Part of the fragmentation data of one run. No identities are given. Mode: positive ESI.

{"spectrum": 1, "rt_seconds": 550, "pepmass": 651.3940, "peaks": [[651.3939,100.0],[619.3876,16.4],[497.3345,16.1],[626.7141,9.6],[619.8869,9.6],[627.0466,9.1],[453.3073,9.1],[200.9456,8.7],[541.3578,7.0],[620.9027,6.4],[226.9451,6.2],[310.8279,6.2],[90.9737,5.1],[310.9222,5.0],[184.8867,4.8],[158.9614,4.6],[174.9492,4.6],[320.8572,4.6],[227.1976,4.5],[252.8737,4.2],[542.3659,4.1],[649.3967,4.1],[618.8914,4.0],[216.9197,3.9],[627.4069,3.7],[583.3005,3.4],[244.8382,3.3],[607.7019,3.3],[618.3761,3.3],[378.9065,3.0]]}

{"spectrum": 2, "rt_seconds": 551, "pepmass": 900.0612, "peaks": [[900.0609,100.0],[750.4341,6.2],[226.9462,5.6],[833.5192,4.1],[834.0224,3.7],[750.9405,3.0],[158.9586,2.6],[898.5424,2.3],[751.4423,1.8],[862.5281,1.8],[863.0413,1.7],[488.8746,1.7],[307.2524,1.6],[216.9192,1.3],[556.8607,1.2],[420.8957,1.2],[200.9485,1.1],[834.5280,1.1],[897.5434,1.0],[362.9133,0.9],[751.9420,0.9],[835.0134,0.9],[430.8959,0.8],[863.5412,0.8],[897.8821,0.8],[352.9032,0.7],[453.2998,0.7],[876.5110,0.7],[896.8796,0.7],[199.1658,0.7],[896.5555,0.6],[133.0831,0.6],[336.9165,0.6],[818.5065,0.6],[227.1891,0.5],[177.1084,0.5]]}

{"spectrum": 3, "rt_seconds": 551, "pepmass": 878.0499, "peaks": [[878.0468,100.0],[728.4220,7.5],[728.9272,4.1],[876.5397,2.5],[307.2529,2.3],[811.5121,2.1],[729.4257,2.0],[158.9598,1.6],[200.9463,1.6],[812.0076,1.6],[336.9183,1.4],[840.5262,1.2],[876.1865,1.2],[841.0271,1.0],[404.9029,1.0],[226.9460,0.9],[729.9379,0.9],[216.9162,0.9],[308.2584,0.8],[852.8463,0.7],[841.5316,0.6],[540.8772,0.6],[812.5219,0.6],[807.1529,0.6],[89.0592,0.6],[876.0438,0.6],[742.4550,0.5]]}

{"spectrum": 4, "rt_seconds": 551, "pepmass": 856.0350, "peaks": [[856.0352,100.0],[227.1947,8.8],[199.1641,8.7],[706.4130,8.0],[706.9107,4.8],[310.9207,2.7],[378.9061,2.7],[226.9427,2.6],[307.2547,2.2],[228.1995,2.0],[446.8926,2.0],[818.5147,1.9],[707.4142,1.8],[200.1685,1.7],[216.9146,1.2],[854.5214,1.1],[819.0146,1.1],[853.5630,1.1],[336.9175,1.1],[819.5181,1.1],[790.0018,1.0],[853.1817,1.0],[242.9404,0.9],[200.9479,0.9],[177.1062,0.9],[707.9227,0.8],[582.8663,0.7],[174.9500,0.7],[514.7841,0.7],[853.4908,0.7],[854.1718,0.6],[362.9244,0.6],[838.1566,0.6],[308.2600,0.6],[854.0202,0.6]]}

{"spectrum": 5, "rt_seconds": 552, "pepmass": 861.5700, "peaks": [[861.5691,100.0],[833.5181,3.7],[226.9470,2.7],[216.9160,1.3],[834.0244,1.2],[834.5228,1.1],[858.0333,1.1],[789.9924,1.0],[200.9451,0.8],[158.9589,0.7],[859.5215,0.7],[394.8728,0.7],[388.8371,0.7],[836.4943,0.6],[857.5463,0.6],[858.5345,0.6],[456.8225,0.6],[320.8563,0.6],[793.4697,0.6]]}

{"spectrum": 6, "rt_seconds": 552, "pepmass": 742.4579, "peaks": [[742.4570,100.0],[719.1000,23.7],[200.9464,18.6],[718.7646,15.6],[719.4344,12.7],[336.9170,6.9],[708.4521,5.4],[719.7688,5.2],[708.9464,4.2],[226.9462,4.0],[227.1979,2.8],[705.9214,2.8],[404.9020,2.8],[720.1069,2.7],[705.4210,2.7],[378.9082,2.5],[307.2571,2.3],[740.7695,2.1],[706.4460,2.0],[709.4560,2.0],[90.9714,2.0],[707.9354,1.7],[739.4525,1.7],[140.0625,1.5],[540.8804,1.5],[739.5063,1.5],[719.1701,1.4],[280.8903,1.3],[707.4445,1.3],[706.9562,1.2],[358.8493,1.2],[738.7637,1.2],[740.1226,1.2],[410.8426,1.2],[436.8633,1.2]]}

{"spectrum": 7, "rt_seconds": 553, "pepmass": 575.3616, "peaks": [[575.3621,100.0],[252.8698,9.7],[184.8862,5.7],[200.9444,4.2]]}

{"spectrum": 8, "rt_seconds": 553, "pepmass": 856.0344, "peaks": [[856.0317,100.0],[378.9074,12.2],[819.0169,10.7],[226.9452,8.7],[706.4142,8.6],[818.5201,8.0],[310.9200,6.6],[200.9445,6.5],[158.9598,6.2],[706.9144,5.0],[446.8871,4.9],[819.5086,4.9],[789.5011,3.9],[853.5119,3.5],[820.0269,3.5],[854.5127,3.2],[409.2837,3.2],[514.8795,3.1],[307.2530,2.7],[790.5034,2.6],[582.8629,2.6],[388.8429,2.5],[789.9957,2.4],[832.8259,2.2],[684.4067,2.1],[852.4930,1.8],[707.9138,1.8],[853.6006,1.8],[174.9478,1.8],[242.9368,1.7],[707.4333,1.7],[514.7845,1.7],[807.1424,1.6],[216.9181,1.6],[853.9966,1.6],[719.1100,1.5]]}

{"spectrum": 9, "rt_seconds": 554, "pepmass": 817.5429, "peaks": [[817.5433,100.0],[226.9456,0.6]]}

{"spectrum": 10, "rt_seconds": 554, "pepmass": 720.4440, "peaks": [[720.4438,100.0],[718.7646,17.6],[227.1947,3.5],[686.4400,2.9],[320.8550,2.7],[378.9029,2.5],[310.9201,2.5],[686.9458,2.3],[200.9463,1.8],[226.9433,1.7],[700.4196,1.7],[158.9565,1.4],[174.9475,1.3],[683.4043,1.3],[704.0962,1.2],[388.8411,1.2],[718.4372,1.1],[687.4384,1.1],[700.0885,1.1],[684.4214,1.0],[446.8915,0.9],[109.1008,0.8],[683.9028,0.8],[242.9347,0.8],[716.9161,0.8],[252.8679,0.7],[312.8250,0.7],[90.9730,0.7],[307.2556,0.7],[625.6746,0.7],[322.8704,0.7],[685.4208,0.6],[514.8803,0.6]]}

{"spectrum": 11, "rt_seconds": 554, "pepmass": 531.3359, "peaks": [[531.3349,100.0],[200.9472,7.9],[158.9590,7.0],[190.9180,2.7],[64.9780,2.6],[90.9732,2.6],[226.9509,1.5],[258.9065,1.5]]}

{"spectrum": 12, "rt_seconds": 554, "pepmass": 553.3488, "peaks": [[553.3506,100.0],[550.6133,63.2],[158.9588,44.4],[551.6136,30.0],[216.9195,17.3],[346.7766,10.8],[239.1478,9.0]]}

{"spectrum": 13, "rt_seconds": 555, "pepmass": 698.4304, "peaks": [[698.4294,100.0],[227.1933,3.2],[226.9452,2.6],[675.0734,1.6],[674.7385,1.5],[158.9597,1.1],[675.4025,1.1],[695.4225,0.7],[307.2525,0.7],[664.4235,0.7],[661.8992,0.6],[228.1972,0.6],[675.7339,0.5]]}

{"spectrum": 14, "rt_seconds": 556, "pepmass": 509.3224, "peaks": [[509.3213,100.0],[283.2551,41.4],[256.2559,40.5],[257.2561,9.6],[184.8878,9.1],[339.3217,4.8],[507.3249,4.2]]}

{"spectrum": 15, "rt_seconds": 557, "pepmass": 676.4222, "peaks": [[676.4218,100.0],[674.7432,5.5],[200.9471,5.3],[227.1962,3.4],[336.9185,1.2],[656.0679,0.9],[656.4001,0.8],[656.7299,0.5]]}

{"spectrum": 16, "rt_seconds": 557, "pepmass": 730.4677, "peaks": [[730.4685,100.0],[704.7634,10.7],[704.4245,10.3],[200.9475,6.6],[705.0948,4.3],[320.8596,4.2],[704.0901,3.8],[727.9456,3.5],[226.9462,3.2],[705.4273,3.1],[689.7494,2.8],[252.8698,2.7],[728.4756,2.3],[307.2568,2.0],[689.4241,1.9],[388.8461,1.9],[686.4442,1.7],[524.8205,1.6],[664.4333,1.5],[698.4422,1.5],[727.4308,1.4],[690.0930,1.4],[675.0690,1.2],[727.5143,1.2],[158.9562,1.1],[664.9329,1.1],[389.8445,1.1],[394.8782,1.1],[660.4084,1.0],[710.0956,1.0]]}

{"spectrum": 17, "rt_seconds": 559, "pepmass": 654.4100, "peaks": [[654.4099,100.0],[227.1952,3.1],[228.1993,0.5]]}

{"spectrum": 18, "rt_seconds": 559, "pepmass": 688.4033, "peaks": [[654.4090,100.0],[654.9119,70.8],[686.4409,49.4],[655.4130,29.1],[655.9148,9.8],[226.9456,8.0],[216.9171,4.4],[685.4343,3.7],[685.9284,2.7],[158.9608,2.6],[656.4069,2.2],[200.9491,2.1],[218.9161,2.0]]}

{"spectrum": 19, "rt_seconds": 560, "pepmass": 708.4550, "peaks": [[708.4536,100.0],[200.9472,29.6],[689.7520,18.7],[706.4437,12.6],[704.7649,11.8],[690.0895,11.7],[705.4443,11.5],[689.4192,11.2],[227.1972,11.1],[706.9503,9.3],[199.1668,8.5],[226.9474,8.2],[378.9044,7.3],[705.0998,6.4],[307.2565,4.2],[446.9044,4.1],[370.8685,3.8],[660.0632,3.5],[676.4299,3.3],[705.9253,3.0],[368.8743,2.9],[158.9593,2.9],[642.4272,2.9],[90.9734,2.9],[661.0325,2.6],[310.9235,2.6],[706.7422,2.6],[336.9079,2.5]]}

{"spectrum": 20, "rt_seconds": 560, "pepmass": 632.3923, "peaks": [[632.3918,100.0],[227.1936,3.0],[612.0396,0.7]]}

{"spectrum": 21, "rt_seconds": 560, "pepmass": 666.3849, "peaks": [[632.3916,100.0],[632.8932,73.3],[633.3942,27.2],[633.8983,10.7],[664.4243,5.8],[663.4117,3.8],[200.9469,3.4],[226.9446,3.4],[634.3945,3.2]]}

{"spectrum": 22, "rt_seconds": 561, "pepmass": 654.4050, "peaks": [[654.4047,100.0],[200.9455,15.8],[612.3724,12.0],[651.3972,9.6],[226.9402,7.3],[620.3961,6.8],[216.9186,6.7],[174.9512,6.2],[158.9613,6.2],[612.6978,5.1],[227.1906,4.9],[631.0421,4.4],[631.3767,4.1],[620.9018,4.0],[612.0264,4.0],[90.9747,3.1]]}

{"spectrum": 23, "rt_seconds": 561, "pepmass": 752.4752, "peaks": [[752.4740,100.0],[226.9440,15.5],[158.9605,9.5],[216.9177,6.4],[750.4506,5.8],[307.2518,4.9],[632.3965,4.3],[685.4611,3.8],[339.3155,3.7],[200.9461,3.5],[749.4700,3.1],[352.7946,2.5],[340.3273,2.5],[704.7567,2.4],[749.9739,2.1],[632.8972,2.0],[308.2596,2.0],[336.9223,1.6],[352.8925,1.6],[686.4322,1.6],[720.4406,1.6],[633.3918,1.5],[378.9079,1.4],[729.7522,1.4],[749.1165,1.4]]}

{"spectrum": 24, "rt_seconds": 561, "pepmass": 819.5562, "peaks": [[669.3894,100.0],[226.9437,66.7],[669.8913,53.1],[158.9598,31.2],[817.4991,24.1],[818.0116,23.3],[216.9188,21.3],[670.8959,20.9],[752.9672,20.2],[307.2539,18.0],[670.4031,17.3],[817.5479,16.2],[352.8885,16.1],[816.4897,15.2],[218.9107,14.3],[752.4794,12.6],[352.8122,11.8],[310.9211,11.3],[352.7867,11.0],[200.9450,10.9],[410.8541,9.9],[294.9273,9.2],[817.0059,8.8],[412.8395,8.5],[817.8249,8.1],[336.9218,7.4],[774.4487,7.3],[816.9191,7.3]]}

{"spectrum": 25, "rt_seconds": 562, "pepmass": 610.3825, "peaks": [[610.3824,100.0],[227.1950,2.6],[200.9476,1.0]]}

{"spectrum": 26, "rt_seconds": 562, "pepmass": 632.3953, "peaks": [[632.3950,100.0],[226.9459,9.0],[227.1975,4.7],[158.9598,4.6],[612.0516,2.6],[630.7195,2.6],[294.8561,1.9],[612.3779,1.5],[362.9167,1.5],[629.4044,1.0],[228.1973,1.0],[242.8447,1.0],[200.9471,0.9],[362.8463,0.9],[294.9325,0.8],[90.9738,0.8],[630.4127,0.7],[629.8903,0.7]]}

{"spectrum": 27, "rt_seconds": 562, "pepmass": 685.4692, "peaks": [[685.4705,100.0],[660.3993,1.8],[683.4246,1.7],[226.9447,1.4],[216.9183,1.2],[200.9472,1.2],[660.0634,1.0],[660.7416,0.8],[218.9166,0.7],[90.9753,0.7],[683.9188,0.7],[158.9619,0.6],[610.3863,0.6]]}

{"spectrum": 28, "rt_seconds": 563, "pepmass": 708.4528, "peaks": [[708.4523,100.0],[610.3816,20.5],[676.4229,13.3],[676.9244,12.5],[610.8871,8.3],[200.9480,6.4],[705.4351,5.1],[706.4302,4.3],[611.3823,3.4],[705.9417,3.3],[706.9501,2.7],[660.0686,2.6],[307.2554,2.6],[677.4297,2.4],[339.3162,2.4],[689.7492,2.3],[90.9734,2.2],[158.9574,2.2],[226.9449,2.1],[705.0994,2.0],[336.9145,1.9],[310.9120,1.8],[404.9063,1.7],[340.3193,1.5],[660.4023,1.4],[308.2643,1.3],[184.8906,1.3],[611.8900,1.3],[690.0844,1.3],[252.8719,1.2],[144.0726,1.2],[368.8781,1.2],[559.3235,1.2],[660.7264,1.2],[436.8627,1.1],[588.3683,1.1]]}

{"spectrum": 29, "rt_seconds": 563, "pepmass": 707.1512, "peaks": [[707.1530,100.0],[676.4205,19.5],[200.9473,14.1],[226.9444,11.8],[610.3818,10.8],[588.3725,10.7],[676.9215,10.2],[307.2543,6.8],[704.4238,6.8],[610.8828,6.1],[704.0911,3.8],[90.9735,3.7],[703.9476,3.5],[339.3229,3.4],[158.9591,3.4],[677.4127,3.1],[611.3805,2.8],[677.9368,2.8],[588.8707,2.8],[660.7383,2.6],[705.4258,2.5],[216.9208,2.5],[670.9382,2.5],[705.1118,2.4],[704.7542,2.2]]}

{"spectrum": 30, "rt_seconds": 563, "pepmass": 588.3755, "peaks": [[588.3755,100.0],[227.1973,2.0]]}

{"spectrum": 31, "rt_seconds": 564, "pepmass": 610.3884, "peaks": [[610.3875,100.0],[200.9492,10.9],[227.1983,3.0],[336.9225,1.1],[568.3563,0.6],[226.9465,0.5]]}

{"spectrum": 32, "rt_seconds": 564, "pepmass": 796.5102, "peaks": [[796.5113,100.0],[647.3875,11.2],[647.8910,7.8],[648.3909,5.1],[588.8794,2.4],[226.9465,2.4],[200.9513,1.6],[588.3766,1.4],[158.9600,1.4],[388.8464,1.1],[793.4845,1.1],[648.8944,1.1],[456.8295,0.9],[133.0824,0.9],[320.8585,0.9],[307.2588,0.9],[90.9742,0.8],[794.9920,0.8],[589.3709,0.7],[792.8087,0.7],[794.0045,0.6],[730.4635,0.6],[218.9123,0.6],[794.4927,0.6],[793.8195,0.6],[216.9162,0.6],[336.9208,0.6],[248.8769,0.6],[457.8289,0.6],[252.8731,0.5],[386.8461,0.5],[793.1694,0.5]]}

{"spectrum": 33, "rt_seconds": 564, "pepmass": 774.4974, "peaks": [[774.4973,100.0],[625.3746,15.1],[625.8757,8.5],[226.9479,2.9],[626.3840,2.7],[200.9473,1.9],[626.8804,1.6],[307.2582,1.4],[158.9628,1.2],[588.3761,1.2],[588.8749,0.9],[771.4804,0.5],[90.9761,0.5]]}

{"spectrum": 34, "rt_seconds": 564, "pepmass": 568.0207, "peaks": [[566.3623,100.0],[227.1971,3.1],[568.0198,2.5],[226.9477,2.5]]}

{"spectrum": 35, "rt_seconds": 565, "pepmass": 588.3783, "peaks": [[588.3776,100.0],[227.1980,2.0]]}

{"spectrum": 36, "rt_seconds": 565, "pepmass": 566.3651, "peaks": [[566.3649,100.0],[227.1976,1.1]]}

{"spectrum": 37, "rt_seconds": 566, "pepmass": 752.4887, "peaks": [[752.4882,100.0],[603.3655,16.4],[603.8644,10.1],[604.3690,4.4],[604.8737,1.6],[226.9480,1.5],[216.9188,1.1],[566.3650,1.0],[158.9635,0.7],[307.2615,0.7],[90.9756,0.6],[566.8692,0.6],[749.4761,0.5]]}

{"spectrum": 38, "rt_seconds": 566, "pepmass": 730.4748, "peaks": [[730.4752,100.0],[581.3530,17.6],[581.8541,9.9],[582.3568,4.3],[566.3666,1.9],[307.2597,1.7],[582.8528,1.1],[566.8723,1.0],[226.9484,0.9],[320.8569,0.5],[158.9603,0.5]]}

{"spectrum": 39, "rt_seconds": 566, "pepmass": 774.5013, "peaks": [[774.5003,100.0],[226.9495,5.2],[708.4595,4.3],[708.9614,2.7],[497.3422,2.2],[453.3173,2.0],[307.2618,1.9],[200.9489,1.9],[158.9623,1.8],[409.2903,1.7],[625.8787,1.7],[541.3651,1.5],[709.4590,1.4],[566.8621,1.3],[625.3803,1.3],[566.3647,1.2],[362.9224,1.1],[585.3900,1.0],[559.3398,0.8],[567.3717,0.8],[772.5003,0.8],[542.3765,0.7],[404.9112,0.7],[581.8521,0.7],[581.3569,0.6],[216.9186,0.6],[90.9754,0.6],[771.4900,0.6],[771.9929,0.6],[497.3013,0.6],[582.3654,0.5],[133.0854,0.5],[771.8224,0.5],[232.9109,0.5],[772.9799,0.5],[630.4228,0.5]]}

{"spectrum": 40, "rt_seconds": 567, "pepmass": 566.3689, "peaks": [[566.3684,100.0],[227.1989,1.4],[226.9492,0.6]]}

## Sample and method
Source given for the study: Marine Sediment
Acquired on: impact
Extract: 50% methanol
Method: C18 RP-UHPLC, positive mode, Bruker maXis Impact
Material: marine reef sediment
Title: SEED Sediment Samples Dec 2018
